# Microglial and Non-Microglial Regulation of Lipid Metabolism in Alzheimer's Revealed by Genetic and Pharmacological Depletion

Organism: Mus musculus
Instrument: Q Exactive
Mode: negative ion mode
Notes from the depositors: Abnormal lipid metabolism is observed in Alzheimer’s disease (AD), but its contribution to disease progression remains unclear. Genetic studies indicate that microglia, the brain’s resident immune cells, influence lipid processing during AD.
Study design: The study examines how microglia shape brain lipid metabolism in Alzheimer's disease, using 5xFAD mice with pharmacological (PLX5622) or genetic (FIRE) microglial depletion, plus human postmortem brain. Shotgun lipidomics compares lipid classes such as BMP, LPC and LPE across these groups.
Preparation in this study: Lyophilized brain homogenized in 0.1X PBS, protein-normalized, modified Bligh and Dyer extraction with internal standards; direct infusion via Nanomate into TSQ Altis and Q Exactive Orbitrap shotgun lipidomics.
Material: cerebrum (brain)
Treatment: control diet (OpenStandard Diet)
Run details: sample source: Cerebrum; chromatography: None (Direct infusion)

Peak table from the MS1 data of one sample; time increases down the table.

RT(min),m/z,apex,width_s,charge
2.71,681.471,2.2e4,4,-
2.71,670.489,2.1e4,7,-
2.71,908.844,2.0e4,5,-
2.72,644.473,5.6e4,6,-
2.72,650.401,5.5e4,8,-
2.72,789.475,5.1e4,7,1
2.72,919.835,5.0e4,6,-
2.72,776.506,4.0e4,13,-
2.72,838.539,3.3e4,7,-
2.72,610.450,3.3e4,6,-
2.72,708.935,3.1e4,5,-
2.72,662.339,2.9e4,7,-
2.72,582.516,2.9e4,6,-
2.72,672.505,2.6e4,8,-
2.72,785.488,2.6e4,5,-
2.72,598.335,2.5e4,4,-
2.72,699.575,2.4e4,3,-
2.72,780.528,2.2e4,6,-
2.72,987.601,2.2e4,6,-
2.72,773.398,2.2e4,8,-
2.72,911.559,2.0e4,4,-
2.73,679.358,2.8e4,7,-
2.73,712.986,2.3e4,7,-
2.74,821.514,3.4e4,8,1
2.75,813.547,4.3e4,8,-
2.75,575.316,3.8e4,7,-
2.79,802.406,1.7e4,3,-
2.80,959.923,1.6e4,3,-
2.80,771.475,1.5e4,4,-
2.83,584.949,2.3e4,12,-
2.83,926.424,1.7e4,6,-
2.83,876.427,1.5e4,5,-
2.83,804.952,1.4e4,5,-
2.83,859.427,1.2e4,4,-
2.84,775.932,6.0e4,4,-
2.84,700.524,5.8e4,4,-
2.84,727.544,5.8e4,3,-
2.84,567.533,5.8e4,7,-
2.84,749.530,5.4e4,5,-
2.84,739.506,5.0e4,3,2
2.84,825.930,4.9e4,17,-
2.84,565.518,4.9e4,3,-
2.84,808.929,4.6e4,3,1
2.84,908.922,4.3e4,13,-
2.84,676.946,4.2e4,3,-
2.84,808.664,3.7e4,3,-
2.84,587.502,3.7e4,7,-
2.84,559.471,3.6e4,9,-
2.84,802.557,3.5e4,5,-
2.84,795.548,3.5e4,5,-
2.84,768.528,3.2e4,5,-
2.84,567.948,3.1e4,4,-
2.84,796.511,3.0e4,2,-
2.84,703.192,3.0e4,4,-
2.84,583.471,3.0e4,5,-
2.84,807.548,2.8e4,6,-
2.84,585.486,2.6e4,12,-
2.84,580.269,2.5e4,7,-
2.84,756.588,2.5e4,5,-
2.84,569.308,2.4e4,8,-
2.84,586.495,2.3e4,4,-
2.84,600.510,2.2e4,13,-
2.84,651.405,2.2e4,3,-
2.84,557.455,2.2e4,11,-
2.84,856.928,2.1e4,4,-
2.84,795.570,2.1e4,8,-
2.84,722.450,1.9e4,10,-
2.84,850.520,1.9e4,8,-
2.84,787.394,1.8e4,8,-
2.84,637.445,1.8e4,6,-
2.84,942.805,1.7e4,6,-
2.84,908.844,1.6e4,6,-
2.84,907.531,1.6e4,10,-
2.84,773.993,5.3e4,4,-
2.84,798.644,4.8e4,4,-
2.84,620.918,4.8e4,3,-
2.84,751.001,4.7e4,5,-
2.84,833.552,4.7e4,4,-
2.84,778.573,4.6e4,7,1
2.84,975.919,4.3e4,3,-
2.84,685.542,4.2e4,7,-
2.84,599.362,4.1e4,3,-
2.84,567.272,3.8e4,4,-
2.84,918.488,3.7e4,3,-
2.84,550.518,3.4e4,12,-
2.84,678.463,3.2e4,7,-
2.84,914.530,3.1e4,3,-
2.84,734.469,3.1e4,6,-
2.84,998.828,3.0e4,5,-
2.84,729.561,2.8e4,3,-
2.84,746.485,2.8e4,4,-
2.84,588.322,2.7e4,6,-
2.84,562.518,2.6e4,7,-
2.84,596.469,2.5e4,3,-
2.84,929.133,2.5e4,6,-
2.84,826.431,2.3e4,4,-
2.84,634.335,2.2e4,7,-
2.84,609.451,2.2e4,3,-
2.84,813.445,2.0e4,4,-
2.84,680.954,2.0e4,6,-
